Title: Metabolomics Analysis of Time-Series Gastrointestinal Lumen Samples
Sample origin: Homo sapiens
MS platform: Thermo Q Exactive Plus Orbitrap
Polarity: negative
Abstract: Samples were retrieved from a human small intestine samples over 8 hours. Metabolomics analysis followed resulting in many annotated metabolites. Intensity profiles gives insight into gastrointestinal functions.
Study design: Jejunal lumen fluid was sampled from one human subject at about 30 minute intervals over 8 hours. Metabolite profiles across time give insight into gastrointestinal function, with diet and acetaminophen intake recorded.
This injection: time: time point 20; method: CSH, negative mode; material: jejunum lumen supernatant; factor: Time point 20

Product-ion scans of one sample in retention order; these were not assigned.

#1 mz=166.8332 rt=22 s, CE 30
96.0185 3
124.0135 17
142.0238 1
148.9714 1
166.8339 100

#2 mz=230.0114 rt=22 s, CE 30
150.0542 100
230.0113 51

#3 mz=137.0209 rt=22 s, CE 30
71.0122 11
78.9172 9
93.0441 84
117.0146 17
137.0211 100

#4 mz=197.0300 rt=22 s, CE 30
79.9554 6
121.9978 54
126.0293 6
127.0131 15
127.0493 6
139.0005 31
153.0904 6
154.0240 100
160.8404 31
162.8373 82
165.0036 54
180.8575 7
197.0299 79

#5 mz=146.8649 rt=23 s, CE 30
71.0527 6
71.4948 6
73.3668 6
107.1817 8
110.4068 6
146.8650 100

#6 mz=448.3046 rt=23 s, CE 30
74.0230 25
112.0730 1
386.3042 2
448.3043 100

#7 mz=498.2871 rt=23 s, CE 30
498.1103 1
498.2868 100
498.4240 1
498.4572 1

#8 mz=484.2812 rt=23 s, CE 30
74.0231 11
448.3045 100

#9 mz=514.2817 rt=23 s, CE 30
128.5666 1
514.2816 100

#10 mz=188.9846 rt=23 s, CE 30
79.9557 9
109.0277 100
188.9846 57

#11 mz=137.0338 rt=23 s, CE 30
93.0440 100
137.0338 14

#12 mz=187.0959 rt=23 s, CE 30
79.9556 13
97.0641 6
107.0484 49
115.0190 6
125.0954 100
126.0989 6
187.0958 56

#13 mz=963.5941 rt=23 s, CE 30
498.2872 100
514.2813 7

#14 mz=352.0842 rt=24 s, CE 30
272.1279 100
352.0840 46

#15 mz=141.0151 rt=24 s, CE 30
77.0942 72
78.2522 80
97.2833 74
123.7185 71
141.0185 100

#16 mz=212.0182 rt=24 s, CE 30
92.0488 34
134.0264 6
136.0418 24
140.9997 38
146.0957 50
148.1114 100
156.0106 24

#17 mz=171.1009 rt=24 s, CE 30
87.9903 1
89.0226 5
99.0797 1
127.0749 2
127.1108 6
128.0698 2
134.8634 14
136.8609 16
150.9847 1
153.0897 1
171.1009 100

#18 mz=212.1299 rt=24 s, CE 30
92.0488 31
136.0419 23
140.9998 32
146.0956 48
148.1114 100
156.0107 22

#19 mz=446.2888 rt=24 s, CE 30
74.0230 31
95.8720 1
151.0443 2
163.9899 1
197.9762 3
197.9957 3
248.8201 1
402.2985 2
444.4585 2
446.2890 100

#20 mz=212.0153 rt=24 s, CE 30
92.0488 27
134.0263 7
136.0419 18
140.9996 30
146.0956 44
148.1113 100
156.0106 19
212.0129 6

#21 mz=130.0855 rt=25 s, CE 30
130.0394 1
130.0855 100

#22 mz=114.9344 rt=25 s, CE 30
114.9345 100
115.0190 10
115.0281 3

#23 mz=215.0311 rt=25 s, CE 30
71.0118 11
89.0223 26
90.1072 6
92.0487 9
93.0520 13
101.0222 6
113.0228 10
138.0367 7
139.0401 6
140.0087 10
142.9953 13
143.9982 13
147.0986 40
149.1150 100
153.1266 15
154.1304 6
154.9447 24
159.0099 8
179.0535 8
197.1159 26
215.0308 22

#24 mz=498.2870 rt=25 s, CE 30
71.3185 9
75.4534 11
89.6267 9
108.1668 10
158.0412 10
184.4409 9
197.2973 62
498.2841 100

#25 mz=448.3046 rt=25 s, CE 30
74.0230 22
165.8058 4
282.3331 4
448.3037 100

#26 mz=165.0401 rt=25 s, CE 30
122.0342 8
140.0449 2
148.0464 2
150.0166 5
165.0400 100

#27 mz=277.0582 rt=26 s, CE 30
127.8943 70
165.0401 87
176.9282 96
179.0566 100
237.2207 59
237.8624 54
254.1457 59

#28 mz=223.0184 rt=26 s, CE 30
141.0151 100

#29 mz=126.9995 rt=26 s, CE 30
75.7826 100
111.6885 97

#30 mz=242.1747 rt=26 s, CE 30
181.1581 21
198.1847 2
224.1641 4
225.1481 34
242.1747 100

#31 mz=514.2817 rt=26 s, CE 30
514.0975 1
514.2816 100
514.4255 1
514.4615 1

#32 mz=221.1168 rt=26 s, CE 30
149.0953 13
165.0540 1
175.1109 1
177.1266 13
221.1167 100

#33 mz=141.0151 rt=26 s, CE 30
70.6374 93
71.5727 86
76.7506 100
96.6536 92
133.3799 89

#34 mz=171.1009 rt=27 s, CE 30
89.0226 16
92.8993 1
125.0958 2
127.0746 14
127.1107 8
153.0896 1
171.1008 100

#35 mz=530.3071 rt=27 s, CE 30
74.0231 30
448.3045 100
452.2756 11
470.2865 23
530.3076 17

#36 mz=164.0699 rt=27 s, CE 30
72.0074 23
122.0341 5
147.0433 100
164.0698 60

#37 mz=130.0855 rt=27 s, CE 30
91.3645 2
115.9189 3
130.0855 100

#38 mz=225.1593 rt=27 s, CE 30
81.0329 4
83.0485 43
125.0701 2
143.0809 3
207.1499 8
225.1594 100

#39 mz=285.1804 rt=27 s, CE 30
83.0487 14
225.1594 100
230.9639 4

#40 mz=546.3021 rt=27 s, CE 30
74.0230 17
448.3036 14
464.2993 100
468.2725 9
486.2822 24
546.3005 15
